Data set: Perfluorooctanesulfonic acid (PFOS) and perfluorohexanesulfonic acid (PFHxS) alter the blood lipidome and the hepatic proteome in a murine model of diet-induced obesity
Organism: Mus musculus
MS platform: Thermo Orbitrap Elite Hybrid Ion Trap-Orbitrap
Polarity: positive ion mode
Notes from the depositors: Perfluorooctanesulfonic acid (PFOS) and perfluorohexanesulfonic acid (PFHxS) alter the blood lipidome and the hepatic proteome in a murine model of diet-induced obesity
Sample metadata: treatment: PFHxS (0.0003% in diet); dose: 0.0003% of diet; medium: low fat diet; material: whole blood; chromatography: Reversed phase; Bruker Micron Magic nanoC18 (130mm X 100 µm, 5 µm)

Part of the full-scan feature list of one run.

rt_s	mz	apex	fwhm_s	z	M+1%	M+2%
1955	616.139	1.4e3	250	-	-	-
1955	724.451	1.3e3	116	-	-	-
1955	467.225	6.9e2	16	-	-	-
1955	399.163	6.9e2	11	-	-	-
1955	537.129	6.8e2	11	-	-	-
1955	688.198	6.5e2	58	-	-	-
1956	414.095	8.0e2	11	-	-	-
1956	366.225	7.4e2	11	-	-	-
1956	407.204	6.8e2	27	-	-	-
1958	454.868	7.7e2	9	-	-	-
1959	658.412	1.4e3	130	2	75	-
1959	448.099	6.8e2	68	-	-	-
1959	608.320	6.1e2	18	-	-	-
1961	614.178	1.4e3	74	-	-	-
1961	697.453	9.6e2	24	-	-	-
1961	687.914	6.9e2	11	-	-	-
1964	746.465	1.0e3	85	-	-	-
1964	832.241	6.7e2	93	-	-	-
1966	759.222	1.2e3	130	-	-	-
1966	557.094	8.1e2	118	-	-	-
1967	538.162	1.2e4	476	-	-	-
1967	356.073	2.8e3	32	-	-	-
1967	579.122	2.4e3	362	-	-	-
1967	689.441	1.3e3	50	-	-	-
1967	507.101	1.2e3	93	-	-	-
1967	622.899	1.1e3	118	-	-	-
1967	368.241	1.0e3	8	-	-	-
1967	433.065	6.0e2	52	-	-	-
1969	710.952	1.5e3	161	2	73	-
1969	449.149	1.3e3	52	-	-	-
1969	677.916	1.2e3	143	-	-	-
1969	479.124	8.3e2	24	-	-	-
1969	669.906	8.1e2	30	-	-	-
1969	698.255	7.2e2	32	-	-	-
1969	534.254	6.8e2	33	-	-	-
1969	449.121	6.8e2	15	-	-	-
1969	655.382	6.3e2	25	-	-	-
1970	636.901	1.3e3	102	-	-	-
1970	732.965	1.1e3	127	-	-	-
1970	754.978	1.0e3	43	2	66	-
